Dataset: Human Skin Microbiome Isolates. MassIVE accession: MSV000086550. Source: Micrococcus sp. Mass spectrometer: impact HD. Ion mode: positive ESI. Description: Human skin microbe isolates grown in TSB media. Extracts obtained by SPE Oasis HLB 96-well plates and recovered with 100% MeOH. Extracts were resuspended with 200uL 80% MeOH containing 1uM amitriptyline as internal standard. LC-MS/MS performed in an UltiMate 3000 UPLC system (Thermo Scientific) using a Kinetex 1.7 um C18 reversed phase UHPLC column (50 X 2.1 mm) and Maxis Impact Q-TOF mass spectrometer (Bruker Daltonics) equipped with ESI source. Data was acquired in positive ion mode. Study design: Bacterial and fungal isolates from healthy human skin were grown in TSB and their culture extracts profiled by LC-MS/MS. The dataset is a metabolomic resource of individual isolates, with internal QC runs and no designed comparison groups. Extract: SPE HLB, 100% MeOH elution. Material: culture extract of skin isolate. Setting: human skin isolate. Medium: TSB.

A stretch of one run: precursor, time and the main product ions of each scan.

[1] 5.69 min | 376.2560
86.030	8
87.032	3
91.024	7
98.029	2
117.042	21
118.047	5
119.059	47
120.061	7
129.043	3
130.054	4
130.977	5
131.061	18
143.062	4
145.078	100
146.082	13
157.081	6
159.094	36
160.099	12
167.002	3
171.098	3
185.113	7
376.254	3

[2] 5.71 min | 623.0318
125.965	5
269.924	6
287.937	5
289.932	8
290.915	5
329.948	5
331.944	12
333.939	5
351.952	10
353.946	6
393.964	24
395.959	5
413.971	17
415.966	16
455.984	22
457.979	7
475.990	26
477.985	42
540.004	100
541.007	9
558.015	35
623.032	88

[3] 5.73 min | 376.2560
86.029	16
91.026	5
117.043	25
119.059	51
120.061	6
129.044	4
130.978	4
131.060	21
132.060	2
143.058	3
145.078	100
146.081	16
148.990	4
157.078	4
159.095	46
160.099	7
185.114	3
186.116	3
197.098	6
230.143	3
249.148	3
376.256	6

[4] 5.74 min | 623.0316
125.966	5
269.924	5
287.935	5
289.932	7
290.916	4
311.937	4
329.949	4
331.944	15
351.951	9
353.947	5
373.957	5
393.963	25
413.971	17
415.966	14
455.984	20
457.981	6
475.990	23
477.985	39
540.004	100
541.006	9
558.016	34
623.032	81

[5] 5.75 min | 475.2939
147.094	4
174.992	2
251.032	100
252.036	19
253.037	3
263.122	2
307.098	87
308.101	25
309.095	2
325.115	2
363.163	52
364.168	21
365.169	2
419.227	3
473.336	3

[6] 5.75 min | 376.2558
86.029	14
116.043	4
117.043	12
119.059	73
120.058	7
130.976	8
131.060	7
145.078	100
146.084	15
159.095	51
160.097	12
167.000	4
169.065	6
185.112	7
197.098	13
223.029	7
376.255	17

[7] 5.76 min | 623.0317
125.966	5
269.923	5
287.936	5
289.932	8
329.947	4
331.944	12
333.940	4
351.951	9
353.947	6
373.956	4
393.964	25
413.970	16
415.966	14
455.983	19
457.981	7
475.990	22
477.985	40
478.981	4
540.004	100
541.005	9
558.014	35
623.032	81

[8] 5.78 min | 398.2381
174.995	13
283.254	19
398.238	100

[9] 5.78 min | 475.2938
251.033	100
252.037	12
307.100	75
308.101	16
363.163	59
364.170	13

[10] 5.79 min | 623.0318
245.923	4
269.924	5
289.931	8
290.915	5
291.927	4
329.948	5
331.944	14
351.952	11
353.946	5
373.958	5
393.964	24
395.961	5
413.971	16
415.966	17
455.983	21
457.979	7
475.990	28
477.986	42
540.005	100
541.007	9
558.015	34
623.031	88

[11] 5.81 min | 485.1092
485.107	100

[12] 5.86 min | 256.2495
88.045	5
102.063	11
116.080	7
130.099	3
144.115	2
158.125	2
172.146	3
186.164	2
256.249	100

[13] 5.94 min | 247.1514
70.033	9
98.031	13
107.031	6
120.055	25
121.060	4
124.061	100
125.064	8
148.065	12
153.044	5
154.051	19
165.095	6
172.092	4

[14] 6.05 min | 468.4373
85.035	6
102.062	6
123.090	11
311.283	89
312.290	17
313.289	6
328.312	15
368.345	100
369.344	36
468.436	37

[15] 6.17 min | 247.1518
98.031	8
107.031	5
120.056	18
124.062	100
125.043	6
125.064	5
148.062	22
153.042	8
154.051	21
165.093	5

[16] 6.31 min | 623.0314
269.924	5
289.931	7
290.916	6
291.928	5
329.949	4
331.944	12
351.952	9
352.937	4
353.948	5
373.957	5
393.965	24
395.960	4
413.971	16
415.967	13
455.983	20
457.977	8
475.989	24
477.985	38
540.004	100
541.006	10
558.015	34
623.032	88

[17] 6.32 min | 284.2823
74.026	2
83.016	2
83.054	3
88.045	13
95.056	3
97.071	3
100.047	3
102.062	11
111.052	2
116.080	3
130.097	2
158.131	2
284.282	100

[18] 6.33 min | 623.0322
125.967	5
269.924	5
287.937	5
289.931	6
290.915	5
311.937	4
331.944	13
333.940	5
351.952	9
353.948	5
373.957	6
393.964	24
413.972	15
415.967	14
455.982	22
457.977	6
475.990	23
477.986	41
540.004	100
541.006	10
558.016	32
623.031	82

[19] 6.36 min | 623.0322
125.965	5
269.924	6
287.935	5
289.931	8
290.916	5
291.928	5
331.944	15
351.952	9
353.947	5
373.957	5
393.963	25
395.959	4
413.971	15
415.966	15
455.983	22
457.981	8
475.990	26
477.986	42
540.004	100
541.005	9
558.016	36
623.031	92

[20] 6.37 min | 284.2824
74.028	2
81.038	4
88.045	10
93.036	3
102.062	8
116.080	4
130.036	2
144.118	3
158.130	3
284.282	100

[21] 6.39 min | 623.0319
125.966	4
269.924	4
287.935	4
289.931	7
290.915	5
291.926	5
331.943	13
351.951	9
353.947	6
373.956	5
393.963	25
395.961	4
413.970	15
415.967	13
455.982	21
457.978	6
475.989	22
477.985	37
540.004	100
541.006	10
558.014	32
623.032	80

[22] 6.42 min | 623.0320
269.924	5
287.935	4
289.931	7
290.915	5
291.926	4
329.950	4
331.944	14
333.941	5
351.951	10
353.947	6
373.956	4
393.964	23
413.971	16
415.966	14
455.983	20
457.978	6
475.989	22
477.986	39
540.004	100
541.009	11
558.015	35
623.032	90

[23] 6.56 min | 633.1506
194.983	11
223.046	13
225.027	13
226.026	4
227.027	4
281.038	5
285.000	4
285.992	4
286.993	7
287.998	4
299.050	10
300.048	5
301.048	8
355.062	11
356.061	9
357.058	21
358.062	5
359.025	5
361.019	9
362.012	4
431.086	5
633.150	100

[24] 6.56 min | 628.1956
149.022	11
167.033	8
223.047	52
224.046	11
225.027	32
226.028	10
266.985	10
281.040	13
284.996	41
285.995	9
299.051	49
300.050	17
301.047	10
341.014	8
355.060	100
356.062	45
357.059	29
359.021	21
360.023	11
371.092	24
429.081	10
625.043	14

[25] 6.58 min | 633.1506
149.023	5
167.031	3
194.985	7
223.046	11
224.050	6
225.028	10
226.030	3
227.023	4
284.998	7
285.999	4
286.997	8
299.049	12
300.050	5
301.050	11
355.062	13
356.062	13
357.058	37
358.060	8
359.020	5
361.016	6
372.096	4
633.148	100

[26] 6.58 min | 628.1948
73.014	9
167.033	8
223.047	57
224.048	11
225.027	33
266.985	7
281.038	12
284.997	43
285.999	10
286.995	8
299.050	63
300.051	12
301.047	9
355.062	100
356.061	33
357.058	15
359.022	28
360.021	13
361.016	8
371.093	11
429.081	9
625.034	11

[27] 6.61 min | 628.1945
73.014	13
149.022	12
223.048	50
224.046	11
225.027	41
226.027	11
266.984	15
281.040	9
284.997	44
286.001	11
299.050	62
300.051	17
301.049	11
355.061	100
356.061	43
357.061	20
359.019	33
360.021	8
371.093	13
372.091	10
429.081	7
625.040	20

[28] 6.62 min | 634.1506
73.013	8
194.983	24
223.047	8
224.048	9
225.029	13
226.025	11
301.046	19
356.058	13
357.056	9
358.061	22
362.011	9
631.433	9
634.150	100

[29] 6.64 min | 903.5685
187.039	2
241.205	1
385.250	1
705.364	1
845.516	1
901.554	2
903.569	100

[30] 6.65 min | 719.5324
84.995	2
97.072	2
108.999	6
123.092	3
125.069	3
127.013	14
145.026	6
163.039	2
167.122	3
169.028	2
187.041	100
188.047	10
194.985	8
205.176	6
223.189	8
225.204	2
241.198	4
299.245	17
300.248	4
327.240	2
385.251	18
386.257	2

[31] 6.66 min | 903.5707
187.042	1
385.249	1
386.256	2
845.525	1
901.556	2
903.570	100

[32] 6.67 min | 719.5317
84.997	3
95.054	3
97.072	2
123.092	2
127.013	15
145.028	8
149.110	2
187.040	100
188.044	9
194.984	8
205.177	5
223.189	10
224.194	2
225.201	3
241.201	3
299.249	12
367.238	3
385.252	20
386.254	2
551.502	2
717.379	3
717.482	2

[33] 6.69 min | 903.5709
385.252	3
705.378	2
845.532	2
901.546	12
903.568	100

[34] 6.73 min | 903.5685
187.039	2
719.358	2
901.552	7
903.572	100

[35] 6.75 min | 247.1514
98.030	8
107.033	5
120.054	11
124.061	100
125.066	8
148.063	20
153.044	6
154.051	10
165.092	9
172.093	2
174.106	3
189.096	7

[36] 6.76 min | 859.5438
859.544	100

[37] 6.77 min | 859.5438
123.089	1
145.028	1
859.542	100

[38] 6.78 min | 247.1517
66.003	2
98.030	4
105.041	3
107.031	6
120.053	12
124.061	100
148.064	28
154.051	9
165.094	11
189.094	4

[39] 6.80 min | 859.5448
197.171	1
219.089	1
369.254	1
388.275	1
859.543	100

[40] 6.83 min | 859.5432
369.255	1
697.488	1
859.543	100

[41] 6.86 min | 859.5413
284.805	1
857.188	1
859.545	100

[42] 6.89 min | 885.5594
885.563	100

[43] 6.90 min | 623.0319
269.924	5
287.936	4
289.931	8
290.915	4
291.927	5
331.944	14
333.940	5
351.951	9
353.946	5
373.956	5
393.964	22
395.960	4
413.970	16
415.966	14
455.983	20
457.979	7
475.990	23
477.985	39
540.004	100
541.006	9
558.015	33
623.032	85

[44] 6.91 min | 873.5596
355.237	1
356.244	1
573.221	1
871.545	1
873.559	100

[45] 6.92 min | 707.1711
73.015	5
223.046	10
224.049	6
225.029	9
281.037	5
284.996	7
286.001	6
286.996	7
299.050	14
300.049	7
301.049	13
355.060	16
356.062	14
357.058	20
358.057	8
359.022	9
360.021	7
361.021	15
429.081	6
430.087	5
431.077	7
707.171	100

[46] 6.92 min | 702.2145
73.014	8
149.021	9
167.034	13
223.047	36
224.046	9
225.025	21
281.037	14
284.997	28
285.998	9
299.050	57
300.051	14
341.009	12
355.061	100
356.062	35
357.060	18
359.019	51
360.022	12
361.017	10
371.094	20
372.094	9
429.083	16
430.083	10

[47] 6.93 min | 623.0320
125.965	4
269.924	4
289.933	8
329.949	4
331.944	12
333.941	4
351.951	10
352.937	4
353.946	6
373.956	4
393.964	24
413.970	13
415.967	15
455.983	21
457.978	6
475.989	26
477.985	40
478.982	4
540.004	100
541.006	9
558.014	33
623.032	94

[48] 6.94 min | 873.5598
873.558	100

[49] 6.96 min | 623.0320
269.924	4
287.935	4
289.932	7
290.915	4
329.947	4
331.945	12
333.939	4
351.952	8
353.948	6
373.956	5
393.963	25
395.960	4
413.971	15
415.967	15
455.983	19
457.978	7
475.989	22
477.985	34
540.004	100
541.007	9
558.015	31
623.032	79

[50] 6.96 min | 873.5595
873.559	100

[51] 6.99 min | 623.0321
125.965	4
269.924	4
287.936	5
289.932	7
290.916	4
331.944	13
333.940	5
351.951	9
353.947	5
373.955	4
393.964	25
395.959	5
413.970	15
415.966	15
455.983	19
457.980	6
475.990	23
477.985	38
540.004	100
541.007	9
558.016	35
623.032	94

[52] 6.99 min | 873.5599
872.565	1
873.559	100

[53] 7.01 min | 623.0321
269.923	5
289.931	9
290.915	5
291.926	4
311.936	4
329.948	4
331.944	14
351.951	10
353.946	6
373.957	4
393.963	23
395.958	4
413.971	15
415.966	14
455.982	21
457.979	7
475.990	23
477.985	40
540.004	100
541.005	8
558.015	35
623.032	90

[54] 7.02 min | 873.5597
872.552	1
873.560	100

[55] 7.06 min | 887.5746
369.248	1
387.265	2
885.566	1
887.576	100

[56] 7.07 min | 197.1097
70.032	50
72.048	19
98.030	66
100.046	10
124.086	58
126.016	5
126.050	8
127.062	6
141.112	15
152.085	6
153.042	12
154.051	100
155.052	5
169.112	28
197.110	26

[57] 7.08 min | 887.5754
387.265	1
885.563	1
887.575	100

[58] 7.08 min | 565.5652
233.111	2
281.282	12
282.267	100
283.269	18
284.277	5
299.294	19
300.292	4
309.316	13
310.299	86
311.303	25
312.311	3
327.329	17
328.330	4
563.431	2

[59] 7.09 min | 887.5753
369.258	1
887.575	100

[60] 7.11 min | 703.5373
81.038	6
84.998	12
95.056	14
96.999	7
97.072	10
109.000	19
109.073	14
111.089	13
123.091	17
125.106	8
127.014	24
137.108	13
145.026	49
151.125	13
207.193	18
225.204	21
243.217	12
299.246	26
369.256	100
370.258	27
387.266	32
388.270	7

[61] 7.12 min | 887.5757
370.261	1
887.574	100

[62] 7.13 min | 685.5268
81.002	6
81.039	7
95.056	10
97.071	5
109.001	19
109.074	10
111.089	11
123.091	9
125.106	6
127.013	15
137.108	9
151.124	5
183.043	10
207.192	10
225.206	9
243.214	5
297.232	7
299.247	79
300.249	26
327.241	13
369.256	100
370.259	26

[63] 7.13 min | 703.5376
84.998	15
95.056	15
96.999	7
97.072	10
109.000	20
109.074	14
111.089	15
123.091	16
125.106	8
127.014	25
137.108	17
145.026	41
151.125	10
207.193	19
225.205	23
226.208	6
243.217	7
299.246	21
369.256	100
370.260	24
387.267	32
388.270	9
